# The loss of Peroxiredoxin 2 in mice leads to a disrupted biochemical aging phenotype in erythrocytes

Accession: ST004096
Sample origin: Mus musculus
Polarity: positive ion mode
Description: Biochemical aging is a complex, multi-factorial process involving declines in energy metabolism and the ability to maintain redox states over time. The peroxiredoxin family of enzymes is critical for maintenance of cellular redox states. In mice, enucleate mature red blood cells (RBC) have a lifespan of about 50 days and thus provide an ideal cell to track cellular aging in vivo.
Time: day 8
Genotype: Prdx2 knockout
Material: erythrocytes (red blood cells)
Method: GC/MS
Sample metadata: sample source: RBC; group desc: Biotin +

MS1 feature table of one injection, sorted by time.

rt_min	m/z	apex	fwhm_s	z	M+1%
4.60	148.1	1.5e5	5	-	-
4.60	57.2	5.8e4	2	-	-
4.61	189.1	9.5e4	1	-	-
4.61	78.1	7.3e4	2	-	-
4.61	126.1	6.4e4	1	-	-
4.61	95.4	5.8e4	1	-	-
4.62	170.0	9.7e4	3	-	-
4.62	131.0	7.0e4	2	-	-
4.62	206.4	1.2e5	2	-	-
4.62	149.3	7.4e4	1	-	-
4.62	282.1	7.4e4	2	-	-
4.63	146.4	1.9e5	3	-	-
4.64	96.5	6.3e4	2	-	-
4.64	163.1	1.3e5	1	-	-
4.65	281.1	1.8e5	1	-	-
4.65	190.1	6.4e4	2	-	-
4.65	206.4	1.1e5	3	-	-
4.68	208.9	7.6e4	1	-	-
4.68	282.2	5.8e4	2	-	-
4.69	203.2	2.6e5	2	-	-
4.69	133.1	1.1e5	2	-	-
4.69	87.1	1.6e5	1	-	-
4.69	187.4	1.4e5	2	-	-
4.69	146.3	1.3e5	3	-	-
4.69	103.1	1.2e5	1	-	-
4.69	61.1	8.3e4	2	-	-
4.69	140.7	7.7e4	2	-	-
4.69	102.0	7.3e4	1	-	-
4.69	204.1	6.8e4	1	-	-
4.69	142.4	2.5e5	1	-	-
4.69	116.2	1.8e5	1	-	-
4.69	160.1	1.0e5	1	1	9
4.69	117.2	1.0e5	1	-	-
4.69	129.2	5.9e4	1	-	-
4.72	280.7	5.8e4	2	-	-
4.72	107.0	1.1e5	1	-	-
4.72	145.2	1.0e5	2	-	-
4.72	169.0	9.5e4	2	-	-
4.72	195.2	9.5e4	1	-	-
4.72	269.2	9.0e4	1	-	-
4.72	98.5	6.9e4	2	-	-
4.72	194.2	5.9e4	1	-	-
4.73	195.8	2.6e5	2	-	-
4.73	63.0	2.5e5	1	-	-
4.73	50.4	1.6e5	1	-	-
4.73	104.0	1.5e5	1	-	-
4.73	81.0	1.4e5	1	-	-
4.73	125.6	1.4e5	1	-	-
4.73	60.1	1.3e5	1	-	-
4.73	144.2	1.0e5	1	-	-
4.73	97.1	8.4e4	2	-	-
4.73	62.1	8.4e4	1	-	-
4.73	135.1	8.3e4	2	-	-
4.73	106.3	7.9e4	1	-	-
4.73	241.2	7.6e4	2	-	-
4.73	64.0	7.6e4	1	-	-
4.73	53.1	7.4e4	1	-	-
4.73	196.5	7.3e4	2	-	-
4.73	80.2	6.9e4	1	-	-
4.73	111.3	6.6e4	1	-	-
4.73	83.2	2.5e5	2	-	-
4.73	206.6	1.5e5	1	-	-
4.73	119.2	1.1e5	3	-	-
4.73	61.1	1.1e5	1	-	-
4.73	185.2	8.0e4	2	-	-
4.73	89.0	7.4e4	2	-	-
4.73	52.2	6.3e4	1	-	-
4.73	168.3	6.0e4	1	-	-
4.74	206.0	9.2e4	2	-	-
4.74	113.9	7.7e4	2	-	-
4.74	101.6	6.5e4	2	-	-
4.74	146.2	2.7e5	1	-	-
4.74	191.2	2.1e5	2	-	-
4.74	66.0	1.3e5	1	-	-
4.74	133.3	1.1e5	2	-	-
4.75	100.1	2.6e5	3	-	-
4.75	114.7	1.8e5	2	-	-
4.75	103.0	1.7e5	1	-	-
4.75	149.3	1.6e5	2	-	-
4.75	218.2	1.2e5	1	-	-
4.75	94.1	9.3e4	1	-	-
4.75	113.5	6.1e4	1	-	-
4.75	93.1	5.8e4	2	-	-
4.75	118.7	1.2e5	3	-	-
4.75	102.1	8.7e4	1	-	-
4.77	206.5	1.8e5	1	-	-
4.77	96.1	2.4e5	1	-	-
4.77	68.1	1.7e5	1	-	-
4.77	102.1	1.1e5	1	-	-
4.78	205.0	6.5e4	1	-	-
4.79	187.3	7.4e4	3	-	-
4.80	78.1	6.2e4	3	-	-
4.80	120.1	6.0e4	2	-	-
4.80	146.6	1.7e5	4	-	-
4.80	100.3	5.9e4	2	-	-
4.81	193.1	1.4e5	1	-	-
4.81	355.1	6.5e4	1	-	-
4.82	71.9	1.9e5	3	-	-
4.83	131.1	6.5e4	2	-	-
4.84	86.0	1.2e5	1	-	-
4.84	119.3	7.4e4	1	-	-
4.84	281.4	7.9e4	2	-	-
4.85	70.2	2.0e5	2	-	-
4.85	206.3	9.5e4	2	-	-
4.85	84.1	8.1e4	2	-	-
4.85	54.1	2.0e5	1	-	-
4.85	61.0	1.8e5	2	1	11
4.85	89.2	1.6e5	2	-	-
4.85	91.1	1.6e5	1	-	-
4.85	57.1	1.5e5	2	-	-
4.85	107.2	9.8e4	1	-	-
4.86	53.2	7.3e4	1	-	-
4.86	79.1	6.5e4	1	-	-
4.86	58.1	1.1e5	3	-	-
4.86	130.7	7.8e4	2	-	-
4.86	169.3	7.2e4	1	-	-
4.86	94.9	7.1e4	1	-	-
4.88	120.3	6.6e4	1	-	-
4.88	56.1	2.2e5	1	-	-
4.88	187.8	1.9e5	1	-	-
4.88	76.1	1.4e5	2	-	-
4.88	116.0	1.1e5	1	-	-
4.88	115.2	8.8e4	2	-	-
4.88	87.2	6.8e4	1	-	-
4.89	59.1	2.3e5	1	-	-
4.89	203.2	1.8e5	1	-	-
4.89	71.2	1.6e5	1	-	-
4.89	69.1	1.5e5	5	-	-
4.89	189.1	9.2e4	1	-	-
4.89	204.9	6.1e4	2	-	-
4.89	60.1	6.1e4	1	-	-
4.89	100.9	1.4e5	2	-	-
4.89	85.1	6.7e4	2	-	-
4.89	133.0	9.4e4	4	-	-
4.90	120.0	1.0e5	3	-	-
4.91	280.7	6.0e4	4	-	-
4.91	282.2	7.1e4	3	-	-
4.91	66.1	2.1e5	1	-	-
4.91	131.2	1.4e5	2	-	-
4.92	146.4	2.7e5	1	-	-
4.92	59.1	2.2e5	2	-	-
4.92	204.1	1.9e5	1	-	-
4.92	176.3	1.6e5	1	-	-
4.92	58.1	1.5e5	2	-	-
4.92	86.0	8.0e4	2	-	-
4.92	117.1	7.3e4	1	-	-
4.92	130.5	7.1e4	2	-	-
4.92	80.7	6.6e4	2	-	-
4.92	205.2	6.5e4	2	-	-
4.92	175.7	5.8e4	2	-	-
4.92	177.1	7.9e4	1	-	-
4.92	170.1	6.0e4	6	-	-
4.93	96.1	1.1e5	2	-	-
4.93	99.8	7.8e4	3	-	-
4.93	100.2	8.8e4	3	-	-
4.94	78.0	6.2e4	4	-	-
4.95	190.7	7.5e4	2	-	-
4.96	187.7	7.1e4	3	-	-
4.96	209.2	1.0e5	2	-	-
4.97	281.2	1.6e5	5	-	-
4.99	133.3	6.2e4	2	-	-
5.01	173.8	1.6e5	1	1	23
5.01	129.3	1.2e5	1	-	-
5.01	143.1	6.1e4	2	-	-
5.01	144.2	1.7e5	1	-	-
5.01	174.3	1.7e5	1	-	-
5.01	59.1	1.3e5	4	-	-
5.01	203.3	8.1e4	1	-	-
5.01	86.1	7.5e4	2	-	-
5.02	61.1	6.5e4	2	-	-
5.03	267.2	1.2e5	3	-	-
5.03	68.7	9.3e4	1	-	-
5.03	355.1	1.3e5	2	-	-
5.03	268.1	6.9e4	1	-	-
5.03	130.8	5.8e4	1	-	-
5.04	146.1	1.5e5	3	-	-
5.04	280.8	6.9e4	2	-	-
5.04	190.5	6.2e4	2	-	-
5.05	206.1	6.9e4	4	-	-
5.05	89.2	6.9e4	2	-	-
5.05	144.2	6.7e4	1	-	-
5.05	58.2	7.1e4	3	-	-
5.08	120.0	8.3e4	3	-	-
5.08	187.6	7.2e4	2	-	-
5.08	206.1	6.4e4	2	-	-
5.08	186.3	1.1e5	1	-	-
5.08	100.1	1.0e5	2	-	-
5.08	157.5	1.6e5	1	-	-
5.10	69.0	1.7e5	4	-	-
5.10	76.0	1.3e5	4	-	-
5.10	133.1	1.3e5	2	-	-
5.10	130.3	6.4e4	1	-	-
5.11	148.0	2.1e5	1	-	-
5.11	231.2	2.0e5	1	1	15
5.11	188.1	1.8e5	9	-	-
5.11	216.3	1.3e5	1	-	-
5.11	56.1	7.8e4	2	-	-
5.11	145.6	7.1e4	3	-	-
5.11	265.1	6.2e4	2	-	-
5.11	100.1	6.2e4	2	-	-
5.11	143.1	5.9e4	2	-	-
5.11	66.1	6.3e4	4	-	-
5.12	120.1	9.5e4	2	-	-
5.12	95.9	9.1e4	3	-	-
5.12	355.2	1.2e5	2	1	35
5.12	267.1	9.9e4	2	-	-
5.12	84.2	6.0e4	2	-	-
5.13	192.2	1.7e5	1	-	-
5.13	131.0	7.5e4	1	-	-
5.13	190.2	6.2e4	2	-	-
5.16	66.3	6.1e4	2	-	-
5.17	146.5	1.4e5	2	-	-
5.17	281.3	8.7e4	1	-	-
5.17	206.6	1.7e5	3	-	-
5.17	86.2	7.5e4	1	-	-
5.18	149.2	9.5e4	1	-	-
5.19	84.0	6.6e4	2	-	-
5.20	189.2	6.1e4	3	-	-
5.21	115.1	7.5e4	1	-	-
5.21	282.2	6.1e4	2	-	-
5.21	193.2	8.3e4	1	-	-
5.22	192.1	2.3e5	3	-	-
5.22	100.1	1.9e5	1	-	-
5.22	267.1	7.9e4	1	-	-
5.23	120.2	6.0e4	1	-	-
5.25	191.1	1.3e5	2	-	-
5.25	117.2	9.3e4	1	-	-
5.26	69.1	1.4e5	3	-	-
5.26	193.2	5.8e4	2	-	-
5.26	70.1	6.7e4	1	-	-
5.27	148.1	1.3e5	1	-	-
5.28	205.0	6.5e4	1	-	-
5.28	179.0	6.3e4	1	-	-
5.28	206.6	2.2e5	2	-	-
5.31	191.3	8.6e4	2	-	-
5.31	68.9	1.8e5	3	-	-
5.31	146.1	1.6e5	2	-	-
5.31	193.2	7.5e4	2	-	-
5.31	70.1	6.5e4	2	-	-
5.31	281.1	2.0e5	2	1	29
5.31	188.1	1.8e5	2	-	-
5.31	133.2	1.5e5	2	-	-
5.31	103.1	1.2e5	2	-	-
5.31	115.2	1.2e5	1	-	-
5.31	114.2	1.2e5	2	-	-
5.31	117.2	8.1e4	2	-	-
5.31	132.2	6.5e4	2	-	-
5.31	50.4	6.4e4	2	-	-
5.32	79.1	1.7e5	1	-	-
5.32	57.1	1.4e5	2	-	-
5.32	63.1	1.3e5	1	-	-
5.32	59.1	1.3e5	2	-	-
5.32	76.1	1.2e5	3	-	-
5.32	104.1	1.1e5	1	-	-
5.32	216.2	1.0e5	1	-	-
5.32	132.6	9.4e4	2	-	-
5.32	56.1	8.2e4	2	-	-
5.32	189.0	7.5e4	2	-	-
5.32	87.2	6.9e4	1	-	-
5.32	71.3	6.3e4	1	-	-
5.32	55.4	6.2e4	2	-	-
5.32	58.3	5.9e4	1	-	-
5.32	89.2	2.4e5	2	-	-
5.32	51.2	1.3e5	2	-	-
5.32	119.0	1.0e5	2	-	-
5.32	102.2	8.0e4	2	-	-
5.32	64.3	6.5e4	2	-	-
5.32	52.1	5.9e4	2	-	-
5.33	84.0	1.2e5	2	-	-
5.33	66.0	7.8e4	2	-	-
5.33	267.0	7.0e4	1	-	-
5.33	120.0	8.5e4	8	-	-
5.34	131.0	6.0e4	1	-	-
5.35	96.0	7.5e4	2	-	-
5.37	188.1	2.5e5	2	1	21
5.37	144.2	1.8e5	1	-	-
5.37	143.3	8.5e4	2	-	-
5.37	100.1	7.2e4	1	-	-
5.37	189.0	7.0e4	2	-	-
5.37	202.3	6.5e4	1	-	-
5.37	145.2	5.7e4	1	-	-
5.38	70.0	7.5e4	1	-	-
5.38	201.7	6.4e4	2	-	-
5.41	216.3	6.3e4	1	-	-
5.42	151.2	2.4e5	1	1	14
5.42	171.1	2.1e5	1	1	20
5.42	247.4	1.7e5	1	-	-
5.42	59.1	1.6e5	2	-	-
5.42	191.2	1.6e5	2	-	-
5.42	131.2	1.4e5	2	-	-
5.42	209.1	1.3e5	2	1	13
5.42	276.3	1.1e5	1	-	-
5.42	246.3	1.1e5	1	-	-
5.42	189.1	9.7e4	1	-	-
5.42	173.2	9.6e4	1	-	-
5.42	204.7	9.0e4	2	-	-
5.42	338.2	8.4e4	1	-	-
5.42	155.1	7.0e4	1	-	-
5.42	150.2	6.9e4	2	-	-
5.42	224.0	6.9e4	1	-	-
5.42	78.2	6.9e4	1	-	-
5.42	159.1	6.8e4	1	-	-
5.42	277.3	6.6e4	1	-	-
5.42	133.6	6.3e4	1	-	-
5.42	132.1	5.9e4	2	-	-
5.42	113.1	5.7e4	2	-	-
5.42	133.0	2.3e5	1	1	14
5.42	151.0	2.1e5	2	1	16
5.42	245.1	2.0e5	2	-	-
5.42	130.1	1.9e5	1	-	-
5.42	205.3	1.9e5	1	-	-
5.42	220.2	1.8e5	1	-	-
5.42	100.1	1.8e5	1	-	-
5.42	249.1	1.6e5	1	-	-
5.42	232.2	1.5e5	1	1	25
5.42	337.2	1.4e5	1	-	-
5.42	252.2	1.2e5	1	1	22
5.42	145.3	1.0e5	2	-	-
5.42	120.0	1.0e5	2	-	-
5.42	250.1	9.3e4	1	1	27
5.42	193.1	9.3e4	2	-	-
5.42	168.0	9.1e4	1	-	-
5.42	189.8	9.0e4	2	-	-
5.42	102.2	8.7e4	1	-	-
5.42	174.2	8.0e4	1	-	-
5.42	154.4	6.2e4	2	-	-
5.43	116.1	8.0e4	2	-	-
5.43	281.1	1.3e5	2	-	-
5.44	205.9	6.4e4	1	-	-
5.44	112.0	1.6e5	2	-	-
5.45	54.2	7.1e4	2	-	-
5.45	127.5	6.8e4	3	-	-
5.45	98.1	2.6e5	2	-	-
5.45	69.1	1.9e5	4	-	-
5.45	55.2	1.4e5	2	-	-
5.45	187.5	7.0e4	1	-	-
5.45	124.9	6.5e4	3	-	-
5.45	77.9	7.0e4	1	-	-
5.46	86.2	1.6e5	1	-	-
5.46	208.1	1.5e5	7	-	-
5.46	57.1	7.2e4	2	-	-
5.46	186.4	5.9e4	2	-	-
5.46	83.7	1.4e5	3	-	-
5.47	96.2	5.8e4	3	-	-
5.47	206.2	9.2e4	4	-	-
5.47	128.1	5.9e4	2	-	-
5.48	58.2	1.6e5	3	-	-
5.48	188.5	6.5e4	2	-	-
5.48	76.1	1.5e5	2	-	-
5.48	210.9	9.1e4	1	-	-
5.48	95.9	8.0e4	2	-	-
5.48	190.7	6.2e4	1	-	-
5.48	211.2	9.8e4	2	-	-
5.49	133.0	1.1e5	4	-	-
5.49	131.0	8.8e4	2	-	-
5.49	149.3	7.3e4	1	-	-
5.52	189.2	6.5e4	2	-	-
5.53	102.1	9.6e4	1	-	-
5.54	282.2	7.5e4	3	-	-
5.55	394.0	5.9e4	2	-	-
5.55	392.1	1.5e5	2	1	38
5.55	99.8	6.0e4	3	-	-
5.56	133.1	1.7e5	1	-	-
5.56	209.2	1.6e5	1	-	-
5.56	130.7	8.2e4	1	-	-
5.56	218.2	6.2e4	2	-	-
5.56	134.2	6.0e4	2	-	-
5.56	205.2	2.4e5	1	-	-
5.56	100.1	2.3e5	1	-	-
5.56	168.0	1.8e5	1	-	-
5.56	191.1	1.5e5	2	-	-
5.56	206.2	1.5e5	1	-	-
5.56	59.1	1.1e5	2	-	-
5.56	336.3	1.1e5	1	-	-
5.56	252.2	1.0e5	1	-	-
5.56	204.3	9.6e4	1	-	-
5.56	145.8	9.5e4	2	-	-
5.56	219.3	9.4e4	2	-	-
5.56	190.2	9.2e4	1	-	-
5.56	193.1	8.3e4	2	-	-
5.56	132.4	8.3e4	1	-	-
5.56	99.2	7.4e4	1	-	-
5.56	78.0	7.2e4	1	-	-
5.56	174.1	7.0e4	1	-	-
5.56	247.3	6.9e4	1	-	-
5.57	192.1	1.9e5	3	-	-
5.57	76.1	1.6e5	1	-	-
5.57	189.2	1.1e5	2	-	-
5.57	216.1	9.8e4	1	1	20
5.57	223.7	8.8e4	1	-	-
5.57	151.1	8.8e4	1	-	-
5.57	71.3	7.1e4	2	-	-
5.57	96.1	6.5e4	3	-	-
5.58	120.0	9.0e4	2	-	-
5.60	131.2	6.9e4	1	-	-
5.60	86.1	6.4e4	3	-	-
5.62	198.2	1.9e5	1	-	-
5.63	59.1	1.2e5	2	-	-
5.63	68.8	1.1e5	2	-	-
5.63	70.1	1.0e5	2	-	-
